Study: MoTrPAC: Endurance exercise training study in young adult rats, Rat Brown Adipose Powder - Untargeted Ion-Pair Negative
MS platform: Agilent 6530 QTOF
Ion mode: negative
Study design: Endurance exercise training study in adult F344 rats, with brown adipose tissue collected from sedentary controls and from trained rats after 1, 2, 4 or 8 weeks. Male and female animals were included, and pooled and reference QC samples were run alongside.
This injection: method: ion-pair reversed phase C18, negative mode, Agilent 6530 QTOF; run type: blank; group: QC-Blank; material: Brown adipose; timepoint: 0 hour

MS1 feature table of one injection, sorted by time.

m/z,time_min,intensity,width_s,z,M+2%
539.032,12.60,1.7e3,16,-,-
477.019,12.60,1.4e3,7,-,-
495.033,12.61,2.5e3,23,-,-
513.019,12.61,2.2e3,10,-,-
523.031,12.61,2.0e3,11,-,-
559.029,12.61,1.7e3,10,-,-
471.014,12.61,1.4e3,14,-,-
447.016,12.61,1.3e3,6,-,-
341.006,12.61,1.2e3,7,-,-
695.027,12.61,1.2e3,9,-,-
459.027,12.65,1.9e3,7,-,-
352.245,12.65,1.7e3,46,-,-
493.024,12.65,1.7e3,15,-,-
451.031,12.65,1.7e3,14,-,-
489.017,12.65,1.7e3,8,-,-
484.376,12.66,2.3e3,6,-,-
454.052,12.66,2.3e3,7,-,-
505.022,12.66,2.0e3,16,-,-
493.014,12.66,1.8e3,11,-,-
553.031,12.66,1.7e3,14,-,-
449.017,12.66,1.7e3,26,-,-
427.022,12.66,1.5e3,8,-,-
433.028,12.66,1.3e3,10,-,-
545.030,12.68,2.5e3,21,-,-
605.031,12.68,2.2e3,7,-,-
571.035,12.70,1.8e3,17,-,-
496.042,12.70,1.4e3,11,-,-
502.012,12.70,1.3e3,15,-,-
573.045,12.71,2.1e3,7,-,-
473.014,12.71,2.0e3,5,-,-
483.021,12.71,1.9e3,11,-,-
407.009,12.71,1.5e3,17,-,-
383.005,12.71,1.5e3,8,-,-
524.038,12.71,1.2e3,9,-,-
455.016,12.73,2.7e3,18,-,-
537.033,12.73,2.3e3,10,-,-
497.033,12.73,2.1e3,11,-,-
343.260,12.73,1.5e3,17,-,-
214.181,12.73,1.4e3,17,-,-
299.006,12.73,1.3e3,12,-,-
